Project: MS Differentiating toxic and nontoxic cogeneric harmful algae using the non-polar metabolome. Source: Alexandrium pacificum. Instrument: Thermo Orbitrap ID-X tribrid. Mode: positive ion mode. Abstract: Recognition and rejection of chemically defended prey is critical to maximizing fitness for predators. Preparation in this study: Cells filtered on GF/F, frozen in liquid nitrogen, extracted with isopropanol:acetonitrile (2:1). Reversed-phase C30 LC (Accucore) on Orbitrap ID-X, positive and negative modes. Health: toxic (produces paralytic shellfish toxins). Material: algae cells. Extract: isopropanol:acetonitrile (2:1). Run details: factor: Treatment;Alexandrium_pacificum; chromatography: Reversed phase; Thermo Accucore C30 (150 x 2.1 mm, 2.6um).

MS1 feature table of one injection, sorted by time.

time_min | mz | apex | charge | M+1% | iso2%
3.62 | 591.441 | 4.7e5 | - | - | -
3.62 | 911.558 | 4.6e5 | - | - | -
3.62 | 424.434 | 4.0e5 | - | - | -
3.63 | 742.547 | 2.6e6 | 1 | 39 | -
3.63 | 631.433 | 2.5e6 | 1 | 49 | -
3.63 | 654.509 | 1.8e6 | 1 | 41 | -
3.64 | 840.635 | 2.4e6 | 1 | 58 | 19
3.64 | 632.528 | 2.1e6 | 1 | 41 | 11
3.64 | 889.576 | 1.6e6 | 1 | 59 | 15
3.64 | 747.502 | 1.0e6 | 1 | 39 | -
3.64 | 700.551 | 4.6e5 | - | - | -
3.64 | 510.536 | 4.5e5 | - | - | -
3.64 | 759.617 | 4.2e5 | 1 | 39 | -
3.65 | 618.513 | 2.6e6 | 1 | 45 | 10
3.65 | 553.390 | 1.5e6 | 1 | 39 | -
3.65 | 604.461 | 1.5e6 | 1 | 31 | -
3.65 | 423.431 | 1.0e6 | - | - | -
3.65 | 1495.084 | 9.8e5 | 1 | 148 | 67
3.65 | 748.549 | 7.0e5 | 1 | 65 | -
3.65 | 575.445 | 4.0e5 | - | - | -
3.66 | 654.567 | 3.9e5 | 1 | 37 | -
3.67 | 768.577 | 1.5e6 | 1 | 49 | -
3.67 | 610.577 | 1.5e6 | 1 | 37 | 7
3.67 | 726.531 | 1.4e6 | 1 | 38 | -
3.67 | 966.682 | 1.3e6 | 1 | 71 | 21
3.67 | 782.593 | 5.8e5 | 1 | 53 | -
3.67 | 673.423 | 4.1e5 | 1 | 60 | -
3.67 | 698.499 | 1.5e6 | 1 | 43 | -
3.67 | 786.624 | 1.4e6 | 1 | 64 | 18
3.67 | 648.523 | 1.2e6 | 1 | 38 | 22
3.67 | 635.467 | 9.7e5 | 1 | 49 | -
3.67 | 1203.844 | 9.5e5 | 1 | 81 | -
3.67 | 1291.908 | 7.0e5 | 1 | 71 | 34
3.68 | 569.385 | 3.3e6 | 1 | 32 | 5
3.68 | 634.508 | 3.1e6 | 1 | 43 | 7
3.68 | 623.536 | 4.6e5 | - | - | -
3.68 | 740.604 | 3.9e5 | 1 | 52 | -
3.69 | 800.603 | 9.9e5 | 1 | 65 | -
3.69 | 411.431 | 9.0e5 | 1 | 39 | -
3.69 | 669.449 | 8.0e5 | 1 | 53 | -
3.69 | 1227.844 | 7.9e5 | 1 | 80 | -
3.69 | 940.687 | 7.7e5 | 1 | 71 | 24
3.69 | 686.572 | 5.6e5 | 1 | 51 | -
3.69 | 700.588 | 4.6e5 | 1 | 44 | -
3.69 | 624.593 | 4.3e5 | 1 | 55 | -
3.69 | 547.403 | 4.1e5 | 1 | 50 | -
3.69 | 694.671 | 4.0e5 | 1 | 44 | -
3.69 | 630.476 | 3.8e5 | 1 | 35 | -
3.70 | 703.505 | 1.1e6 | 1 | 43 | -
3.70 | 692.567 | 1.0e6 | 1 | 38 | -
3.70 | 636.593 | 9.2e5 | 1 | 46 | -
3.70 | 659.467 | 8.5e5 | 1 | 49 | 20
3.70 | 1315.909 | 8.3e5 | 1 | 80 | 40
3.70 | 692.525 | 7.3e5 | 1 | 54 | -
3.70 | 640.588 | 7.1e5 | 1 | 41 | -
3.70 | 641.457 | 5.8e5 | 1 | 47 | -
3.70 | 631.491 | 4.0e5 | 1 | 28 | -
3.70 | 652.624 | 4.0e5 | 1 | 40 | -
3.71 | 436.342 | 1.2e6 | - | - | -
3.71 | 1339.908 | 9.4e5 | 1 | 88 | 45
3.71 | 492.405 | 6.7e5 | 1 | 27 | -
3.71 | 749.437 | 4.1e5 | 1 | 66 | -
3.72 | 697.423 | 1.0e6 | 1 | 43 | -
3.72 | 688.491 | 5.1e5 | 1 | 49 | -
3.73 | 812.544 | 8.2e5 | 1 | 65 | -
3.74 | 1144.699 | 1.7e6 | 1 | 54 | 19
3.74 | 798.588 | 1.5e6 | 1 | 52 | -
3.74 | 478.389 | 1.3e6 | - | - | -
3.74 | 651.640 | 1.0e6 | 1 | 42 | -
3.74 | 924.692 | 5.4e5 | 1 | 74 | -
3.74 | 679.491 | 4.3e5 | - | - | -
3.74 | 766.547 | 4.0e5 | - | - | -
3.74 | 821.589 | 4.0e5 | - | - | -
3.75 | 416.373 | 5.2e5 | 1 | 32 | -
3.75 | 413.266 | 4.6e5 | - | - | -
3.76 | 717.526 | 6.0e5 | 1 | 47 | -
3.76 | 649.552 | 4.6e5 | 1 | 37 | -
3.77 | 1044.668 | 8.2e5 | 1 | 48 | 19
3.78 | 838.619 | 4.0e5 | 1 | 52 | -
3.78 | 1243.909 | 1.5e6 | 1 | 78 | 33
3.78 | 627.460 | 8.4e5 | - | - | -
3.78 | 650.536 | 5.9e5 | 1 | 43 | 12
3.78 | 593.457 | 5.7e5 | - | - | -
3.78 | 649.423 | 5.3e5 | 1 | 48 | -
3.78 | 655.505 | 4.6e5 | 1 | 56 | -
3.79 | 611.467 | 1.9e6 | 1 | 41 | -
3.79 | 932.631 | 1.4e6 | 1 | 59 | 16
3.79 | 622.504 | 5.1e5 | 1 | 44 | -
3.79 | 581.418 | 4.9e5 | - | - | -
3.79 | 493.546 | 4.4e5 | - | - | -
3.79 | 335.258 | 3.8e5 | - | - | -
3.80 | 1433.045 | 1.8e6 | 1 | 90 | -
3.80 | 858.645 | 5.7e5 | - | - | -
3.80 | 712.572 | 4.7e5 | - | - | -
3.80 | 831.570 | 3.9e5 | - | - | -
3.81 | 1070.683 | 2.6e6 | 1 | 40 | -
3.81 | 881.610 | 2.5e6 | 1 | 45 | -
3.81 | 824.592 | 1.9e6 | - | - | -
3.81 | 564.619 | 1.3e6 | 1 | 43 | -
3.81 | 687.534 | 1.1e6 | 1 | 39 | -
